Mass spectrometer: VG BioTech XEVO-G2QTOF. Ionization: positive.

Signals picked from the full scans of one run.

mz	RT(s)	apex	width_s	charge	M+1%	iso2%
517.350	685	2.7e2	1	-	-	-
233.080	685	6.0e2	5	-	-	-
149.024	685	3.0e2	1	-	-	-
385.271	685	5.5e2	1	-	-	-
614.482	685	2.7e2	1	-	-	-
215.126	685	6.1e2	3	-	-	-
635.417	686	3.9e2	3	-	-	-
231.099	686	4.3e2	2	-	-	-
102.128	686	4.3e2	2	-	-	-
339.344	686	3.6e2	1	-	-	-
591.390	686	3.3e2	1	-	-	-
170.099	686	4.4e2	2	-	-	-
503.333	686	4.3e2	2	-	-	-
217.103	686	3.2e2	1	-	-	-
279.093	686	6.1e2	3	-	-	-
547.367	686	3.1e2	1	-	-	-
130.160	686	3.1e2	2	-	-	-
215.123	686	3.2e2	1	-	-	-
217.107	686	4.0e2	3	-	-	-
215.131	686	3.3e2	1	-	-	-
229.141	687	4.9e2	7	-	-	-
399.313	687	2.9e2	1	-	-	-
599.413	687	5.3e2	2	1	44	-
429.240	687	6.2e2	6	-	-	-
384.346	687	4.0e2	1	-	-	-
591.385	687	3.1e2	1	-	-	-
600.422	687	2.7e2	1	-	-	-
479.273	687	3.8e2	2	-	-	-
139.915	687	3.4e2	4	-	-	-
479.280	688	3.4e2	1	-	-	-
102.091	688	3.2e2	1	-	-	-
371.261	688	3.0e2	1	-	-	-
231.099	688	5.1e2	1	-	-	-
170.096	688	4.6e2	3	-	-	-
279.102	688	3.0e2	1	-	-	-
279.096	688	6.7e2	1	-	-	-
170.097	688	3.6e2	2	-	-	-
146.979	688	4.0e2	1	-	-	-
217.104	689	3.1e2	1	-	-	-
415.278	689	4.6e2	2	-	-	-
649.123	689	3.2e2	1	-	-	-
406.330	689	3.4e2	2	-	-	-
415.286	689	3.1e2	1	-	-	-
158.098	689	3.0e2	1	-	-	-
368.301	689	3.0e2	1	-	-	-
122.925	689	4.0e2	5	-	-	-
371.254	689	3.2e2	1	-	-	-
289.141	689	6.0e2	3	-	-	-
130.158	689	3.9e2	1	-	-	-
234.020	689	3.8e2	1	-	-	-
591.381	689	3.4e2	0	-	-	-
375.224	689	3.8e2	1	-	-	-
171.150	690	3.7e2	1	-	-	-
423.304	690	5.8e2	1	-	-	-
215.127	690	4.0e2	1	-	-	-
249.208	690	3.2e2	1	-	-	-
103.954	690	3.1e2	1	-	-	-
429.243	690	5.6e2	2	-	-	-
102.127	690	3.4e2	2	-	-	-
371.260	690	2.8e2	1	-	-	-
635.412	690	2.8e2	3	-	-	-
423.301	690	3.5e2	0	-	-	-
104.107	690	4.6e2	3	-	-	-
217.102	690	3.4e2	2	-	-	-
231.101	690	3.3e2	1	-	-	-
503.341	690	2.7e2	1	-	-	-
251.186	691	3.6e2	1	-	-	-
112.089	691	4.4e2	1	-	-	-
229.142	691	4.0e2	3	-	-	-
415.279	691	3.4e2	1	-	-	-
354.282	691	3.2e2	1	-	-	-
653.276	691	2.7e2	1	-	-	-
146.980	691	4.8e2	1	-	-	-
694.235	691	3.2e2	1	-	-	-
1435.413	691	2.9e2	0	-	-	-
249.204	691	2.7e2	1	-	-	-
605.278	691	3.9e2	2	-	-	-
671.278	691	3.7e2	0	1	57	-
689.263	691	3.1e2	1	-	-	-
695.276	692	3.4e2	1	-	-	-
638.269	692	4.5e2	1	-	-	-
1212.577	692	2.8e2	1	-	-	-
1255.540	692	2.8e2	1	-	-	-
689.237	692	6.0e2	2	1	32	-
694.242	692	4.9e2	1	-	-	-
718.373	692	2.7e2	1	-	-	-
1254.509	692	3.1e2	1	-	-	-
182.194	692	2.9e2	1	-	-	-
274.139	692	6.5e2	1	-	-	-
630.274	692	6.1e2	2	1	26	-
459.305	692	3.7e2	1	-	-	-
690.237	692	2.9e2	1	-	-	-
693.227	692	6.7e2	2	-	-	-
671.267	692	4.3e2	2	-	-	-
1295.523	692	4.2e2	1	1	68	-
112.089	692	3.8e2	1	-	-	-
375.228	692	4.3e2	1	-	-	-
648.250	693	5.3e2	3	-	-	-
710.391	693	3.6e2	1	-	-	-
677.241	693	2.8e2	1	-	-	-
289.143	693	5.8e2	1	-	-	-
621.268	693	5.4e2	3	-	-	-
689.247	693	3.2e2	1	-	-	-
429.236	693	2.8e2	1	-	-	-
215.126	693	3.8e2	2	-	-	-
273.168	693	6.6e2	1	-	-	-
171.151	693	3.6e2	1	-	-	-
233.076	694	4.3e2	1	-	-	-
170.097	694	4.1e2	1	-	-	-
422.299	694	3.1e2	0	1	42	-
231.098	694	4.6e2	1	-	-	-
368.298	694	3.2e2	1	-	-	-
271.185	694	6.6e2	1	-	-	-
174.128	694	5.6e2	3	-	-	-
102.127	694	3.1e2	3	-	-	-
233.080	694	5.2e2	2	-	-	-
158.097	695	3.2e2	2	-	-	-
606.273	695	5.6e2	1	-	-	-
430.251	695	2.8e2	1	-	-	-
171.146	695	3.2e2	1	-	-	-
104.104	695	2.8e2	1	-	-	-
173.079	695	2.8e2	2	-	-	-
391.279	695	3.6e2	0	-	-	-
289.143	695	5.0e2	1	-	-	-
217.108	695	3.8e2	1	-	-	-
229.140	695	5.8e2	3	-	-	-
368.297	696	3.0e2	1	-	-	-
285.301	696	2.8e2	1	-	-	-
215.126	696	5.7e2	4	-	-	-
273.168	696	6.7e2	2	-	-	-
449.194	696	5.0e2	2	-	-	-
170.096	696	4.7e2	1	-	-	-
459.302	696	3.1e2	2	-	-	-
359.243	696	2.8e2	2	-	-	-
122.924	696	3.8e2	4	-	-	-
289.139	696	4.0e2	1	-	-	-
429.247	696	5.2e2	1	-	-	-
234.017	696	2.7e2	1	-	-	-
249.203	696	3.5e2	2	-	-	-
217.103	696	3.4e2	2	-	-	-
102.129	696	2.8e2	1	-	-	-
271.187	697	6.7e2	0	-	-	-
433.225	697	3.5e2	1	-	-	-
289.146	697	5.9e2	1	-	-	-
336.324	697	2.9e2	1	-	-	-
217.107	697	2.8e2	1	-	-	-
289.140	697	6.2e2	2	-	-	-
284.299	697	3.8e2	1	-	-	-
182.193	697	3.8e2	1	-	-	-
170.097	697	5.1e2	3	1	15	-
608.314	698	4.5e2	1	-	-	-
354.287	698	3.0e2	1	-	-	-
189.054	698	2.8e2	1	-	-	-
171.150	698	4.7e2	1	-	-	-
371.258	698	3.1e2	1	-	-	-
273.164	698	4.3e2	2	-	-	-
262.181	698	3.2e2	1	-	-	-
139.915	698	3.7e2	4	-	-	-
231.103	698	3.1e2	2	-	-	-
284.294	698	3.1e2	1	-	-	-
234.013	698	2.8e2	2	-	-	-
182.189	699	3.6e2	2	-	-	-
104.107	699	4.9e2	6	-	-	-
229.142	699	6.5e2	3	-	-	-
646.243	699	2.8e2	1	-	-	-
174.131	699	4.9e2	1	-	-	-
234.018	699	3.9e2	2	-	-	-
422.304	699	3.3e2	1	-	-	-
289.143	700	3.8e2	1	-	-	-
251.187	700	2.8e2	2	-	-	-
413.260	700	4.4e2	1	-	-	-
368.299	700	3.5e2	2	-	-	-
215.127	700	6.5e2	2	-	-	-
338.346	700	3.1e2	1	-	-	-
182.191	700	4.6e2	2	-	-	-
130.160	700	4.0e2	1	-	-	-
279.089	701	3.7e2	1	-	-	-
196.065	701	4.2e2	2	-	-	-
459.309	701	3.1e2	1	-	-	-
261.144	701	3.3e2	1	-	-	-
803.557	701	3.8e2	1	-	-	-
803.543	701	6.5e2	3	-	-	-
503.334	701	3.6e2	1	-	-	-
249.203	701	4.1e2	3	-	-	-
231.098	701	3.3e2	1	-	-	-
803.528	701	3.9e2	1	1	82	-
436.343	701	2.8e2	1	-	-	-
820.538	702	6.1e2	1	-	-	-
415.280	702	4.1e2	2	-	-	-
261.146	702	2.9e2	1	-	-	-
804.550	702	4.9e2	2	-	-	-
393.290	702	4.7e2	2	-	-	-
422.329	702	4.6e2	1	-	-	-
196.061	702	2.9e2	2	-	-	-
280.165	702	2.7e2	1	-	-	-
279.096	702	6.7e2	3	-	-	-
607.295	702	6.2e2	2	-	-	-
171.150	702	5.3e2	2	-	-	-
215.125	702	4.5e2	2	-	-	-
229.143	702	3.6e2	1	-	-	-
